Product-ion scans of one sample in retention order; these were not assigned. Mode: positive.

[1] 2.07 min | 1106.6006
576.3317 100
531.2743 23
1106.6105 11
618.3748 5
618.4764 4
411.1755 3
617.1873 3

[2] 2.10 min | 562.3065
503.2574 100
433.1575 83
74.0959 75
531.2712 41
506.2894 20
119.0870 19

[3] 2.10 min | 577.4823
532.2775 100
119.0858 34
398.2042 13
120.0898 12
263.1273 9
264.1330 9
531.2761 9
133.0654 7
412.1851 6
577.4846 6
397.2032 5
88.1140 4
308.1201 3
134.0680 3
307.1200 2
411.1841 2
235.1499 2

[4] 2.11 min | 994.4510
489.2197 100
433.1483 66
546.3514 59
994.4406 40
377.0962 28
506.2394 27
546.3368 11

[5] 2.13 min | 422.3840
149.0242 100
422.3802 91
319.1344 85
405.2677 66
380.2242 28
184.0678 26
71.0894 24
261.1466 23
362.1730 18
327.0316 17
296.1531 16
223.1302 14
301.0711 8
57.0718 7
195.1216 7

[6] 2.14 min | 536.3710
536.3779 100
519.3965 39
281.0560 19
104.1030 17
184.0778 15
518.3645 14
501.3784 12
184.0669 10
125.0009 10
435.1617 9
518.4243 6
279.2382 4
147.0706 4
501.4011 2
383.2927 2
296.1931 1

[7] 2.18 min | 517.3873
517.3867 100
461.1837 15
458.2793 13
237.1423 10
405.1294 9
223.0517 5
397.1943 2
321.2474 2
303.2317 1
237.1522 1
239.1604 1

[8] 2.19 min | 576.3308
576.3340 100
531.2778 54
119.0853 23
133.0647 9
397.1981 8
263.1307 8
243.0988 4
411.1770 4
547.3708 2
307.1224 2
235.1501 2
217.1146 2
546.3394 1
397.2227 1
81.0405 1
129.0545 1

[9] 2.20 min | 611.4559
295.1947 100
551.4369 78
524.3696 29
594.4807 17
576.4749 12
184.0725 7
594.3964 5
279.2325 5
569.4634 5
280.2359 5
448.2625 4
313.2003 3
558.4369 3
506.3790 3
403.3570 2

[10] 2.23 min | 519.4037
519.4030 100
295.1898 16
460.2500 14
460.2689 7
459.2210 6
501.3920 6
146.9837 5
313.2761 5
239.1492 3
119.0831 3
459.2014 3
301.2043 3
314.2872 3
460.2198 3
385.3065 3
383.2978 3
321.2359 2
239.1709 2
377.2908 2
355.2467 2
483.3666 1

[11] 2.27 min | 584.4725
584.4757 100
526.3787 59
371.2274 32
525.3741 10
133.0850 7
554.3451 6
177.1115 5
184.0754 4
508.3568 3
89.0608 3
186.0807 3
104.1073 2
567.4479 2
508.3846 2
265.1628 2

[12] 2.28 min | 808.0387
546.3547 100
487.2798 30
104.1081 4

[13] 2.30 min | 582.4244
524.3723 100
184.0733 11
582.4249 11
506.3629 6
104.1078 2

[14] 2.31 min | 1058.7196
1058.7225 100
1047.7415 37
524.3737 15
546.3466 5
546.3698 2
797.0352 2
506.3630 2
487.2648 2
547.3579 1
487.2887 1
1029.7356 1
980.6113 1
184.0682 1
104.1083 1
1048.7701 1
538.3818 1

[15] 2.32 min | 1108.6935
546.3514 100
1077.7303 68
1069.7416 40
525.3783 40
524.3712 38
104.1071 18
1069.6886 8
562.3176 6
547.3544 6
524.3469 6
487.2576 5

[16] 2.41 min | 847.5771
829.5352 100
659.3003 85
546.3506 62
706.4460 51
184.0708 50
816.3752 21
763.4424 20
345.1977 18
829.5023 17
565.3639 17
487.2803 16
487.2980 16
547.3757 11
211.0580 7
664.4554 6
659.2734 6

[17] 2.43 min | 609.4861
327.2281 100
489.3245 10
551.3885 10
574.4565 6
459.2092 4
592.4685 3
538.4372 3
184.0746 3
591.4606 2
579.2915 2

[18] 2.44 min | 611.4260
611.4210 100
576.4723 23
594.4752 19
524.3738 10
558.4539 9
526.2860 8
403.3662 6
280.2357 5
279.2274 4
575.4634 4
421.3692 3
593.4737 3
530.4619 2
219.1686 2
184.0707 1
355.0660 1
282.0505 1
526.3109 1
328.2411 1
315.2620 1
297.2433 1

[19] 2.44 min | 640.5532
640.5491 100
584.2527 89
577.4814 23
623.3179 19
583.2457 17
528.1888 12
279.2303 12
527.1892 11
595.4980 9
520.2747 8
297.2436 7
435.3526 7
519.1702 7
472.1304 6
528.2084 5
580.2896 5
583.2942 5
387.1975 5
339.0322 4
360.2201 4
393.0855 3
315.2561 3
433.1513 3
331.1293 3
396.0982 3
395.1036 3
355.1949 2
559.4591 2

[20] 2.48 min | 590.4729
573.4514 100
59.0634 61
555.4320 31
531.2811 24
88.1146 20
545.2778 18
399.3487 16
385.3598 16
171.1019 7
531.2512 6

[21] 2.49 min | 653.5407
637.3014 100
653.5425 42
581.2439 27
525.1639 11
636.2914 8
371.2310 5
59.0636 3
123.0907 3
184.0671 3

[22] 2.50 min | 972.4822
637.3064 100
654.3342 20
972.4800 18
581.2441 17
638.3123 3
525.1841 2

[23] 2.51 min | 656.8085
639.3138 100
583.2505 39
637.3022 24
582.2471 9
581.2416 8
527.1886 7
656.8099 6
526.1852 3
638.3065 3
525.1842 2
337.0248 2

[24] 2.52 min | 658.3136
641.3210 100
640.3103 30
585.2590 29
639.3125 24
638.3196 19
637.3050 17
528.2038 15
584.2504 13
582.2563 12
529.1881 11
638.3003 6
583.2417 4
526.1761 4
658.3176 3
527.1786 3

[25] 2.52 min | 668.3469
637.3069 100
581.2386 50
654.3333 44
668.3470 19
525.1795 7
539.1600 4
337.0297 3
635.2479 3
525.1520 3
469.1338 3

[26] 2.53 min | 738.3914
637.3090 100
102.1300 57
581.2514 39
469.1063 7
637.2769 6
60.0485 4
100.1141 4
581.2274 4
525.1724 3
101.1144 2

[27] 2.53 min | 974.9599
637.3076 100
659.2887 70
974.9635 55
581.2469 19
654.3324 15
638.3180 15
639.3087 11
640.3083 7
655.3423 4
582.2549 4
966.4421 4
525.1656 2

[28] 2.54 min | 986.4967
637.3055 100
682.3630 89
986.4920 33
581.2435 32
654.3214 26
675.2693 9
676.2549 5
676.2755 4
659.2816 4
660.2895 2

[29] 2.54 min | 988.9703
659.2977 100
988.9766 78
682.3727 76
639.3298 38
683.3779 37
638.3144 24
684.3734 20
637.3113 19

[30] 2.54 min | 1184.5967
531.2749 100
1184.6060 39
548.3025 13
397.2011 6
637.3126 4
119.0870 3
654.3235 2

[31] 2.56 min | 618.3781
618.3791 100
88.1136 22
531.2811 19
559.1500 7
339.2556 3
559.1767 3
88.0834 1
338.2399 1

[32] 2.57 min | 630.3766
630.3777 100
531.2786 49
355.0689 19
119.0869 15
371.1074 8
397.1994 8
595.1361 6
100.1125 6
281.0487 5
429.0926 3
411.1919 3
373.0699 3
341.0087 3
223.0524 2
613.1313 2
549.0503 2
223.0740 2

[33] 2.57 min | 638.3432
582.2480 100
526.1843 27
581.2435 15
525.1803 10
337.0238 8
393.0868 6
394.0911 5
470.1223 4
338.0280 4
469.1207 3
621.3113 2

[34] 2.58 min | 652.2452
635.2923 100
637.3104 17
637.2902 12
637.3329 11
635.2653 11
643.3366 7
579.2349 7
184.0748 6
635.3392 4

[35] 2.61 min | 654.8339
637.3052 100
581.2439 53
525.1812 15
638.3108 12
337.0245 5
393.0868 4
582.2470 4
469.1189 3

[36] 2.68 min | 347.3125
329.9988 100
330.0175 67
298.2365 60
98.9861 47
181.0485 46
305.1557 45
286.9751 29
279.0954 29
250.9917 21
174.9945 20
330.0896 16
199.0680 12
175.0122 11
145.1107 10
139.0084 9
330.2139 8
175.9966 6
151.0990 5

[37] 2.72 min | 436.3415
436.3380 100
391.2825 62
149.0245 55
419.2575 22
307.1103 20
251.0461 13
419.2441 11
363.1747 10
167.0388 3
279.1538 3
113.1351 2
419.2866 2
363.1581 2

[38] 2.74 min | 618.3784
618.3723 100
88.1142 25
531.2799 7
559.1582 6
531.2523 3
339.2457 3
88.0783 3
119.0880 3
560.3536 3
558.2375 1

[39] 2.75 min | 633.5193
633.5188 100
59.0647 10
103.0894 5
573.3461 5
615.4389 4
534.2709 3
102.1318 3
616.1813 2
575.3586 2
557.1625 2
219.1473 2
513.2711 2
511.3257 2
616.1570 2
355.1938 2
353.1861 2
353.2043 2
335.2010 2
355.2271 1
337.2054 1
571.1785 1
531.2621 1
119.0825 1
103.1341 1
353.2229 1
355.2122 1
101.1138 1
631.4617 1

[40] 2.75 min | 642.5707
642.5667 100
281.2509 32
317.2715 13
362.2372 11
263.2403 11
299.2524 9
560.3478 9
579.4797 6
479.2404 5
501.2917 5
245.2299 4
560.3762 4
133.0901 3
522.3924 3
501.3219 3
361.2426 3
147.1084 3
161.1305 3
625.4834 3
625.5043 2
561.4768 2
263.2294 2
179.1438 2
177.1084 2
491.3810 2
361.2319 2
155.1111 2
111.0907 2

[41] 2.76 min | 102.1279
60.0481 100
102.1299 80
60.0839 9
58.0679 6
74.0996 4
61.0684 2
60.0929 2
72.0844 2

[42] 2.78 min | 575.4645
575.4724 100
433.1500 72
557.4530 55
377.0909 30
557.4688 26
447.3536 24
277.2229 22
539.4290 21
515.3386 20
445.3930 14
433.1791 14
403.3562 9
291.2357 8
88.1157 4
147.0236 3
83.0843 2

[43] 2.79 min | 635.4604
635.4599 100
355.2194 19
553.2608 6
353.1909 2
553.2297 2
97.0778 1
59.0637 1
600.4324 1

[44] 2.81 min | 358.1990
341.0944 100
256.9637 16
358.2018 11
165.0726 6
152.0631 4
229.0355 3
228.0934 3
265.0699 2

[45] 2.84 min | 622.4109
622.4083 100
184.0730 22
577.4833 4
435.1711 3
527.2248 3
279.2351 2
560.2718 2
562.3149 2
559.4817 2
562.3835 1
501.1821 1
341.2580 1
100.1113 1
620.4113 1
562.2254 1
340.2561 1

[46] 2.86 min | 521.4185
521.4146 100
504.4090 13
393.3869 8
323.2503 7
485.3920 6
391.3698 6
279.2326 5
504.4296 4
503.4189 4
486.4140 4
486.3984 2
449.3813 2
356.9633 2
313.0979 2

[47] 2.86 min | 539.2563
539.2602 100
159.0784 55
504.1142 18
253.1205 12
175.0219 12
107.0484 11
483.1866 9
483.1968 9
282.0515 7
131.0894 6
522.4114 6
483.1675 6
131.0471 4
373.0958 3
133.0631 2
117.0710 1

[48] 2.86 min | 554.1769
371.1024 100
355.0702 73
554.1763 27
223.0642 26
281.0510 25
266.9986 22
207.0311 13
297.0823 7
537.1450 6
519.1494 6
73.0490 3
341.0192 3
503.0991 3
537.1637 2

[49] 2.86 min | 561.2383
561.2382 100
561.1180 29
561.1355 28
561.1614 9
561.4968 8
561.3176 4

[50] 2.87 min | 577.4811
532.2784 100
119.0869 23
577.4753 20
559.4696 16
398.2084 14
120.0895 8
263.1295 8
541.4337 6
412.1776 5
264.1306 5
411.1851 5
531.2704 4
134.0679 4
308.1246 3
397.2096 3
133.0667 3
531.2955 3

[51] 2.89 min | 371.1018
355.0753 100
266.9960 31
128.9515 3
73.0505 3

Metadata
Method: positive ion mode
Run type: pooled QC
Title: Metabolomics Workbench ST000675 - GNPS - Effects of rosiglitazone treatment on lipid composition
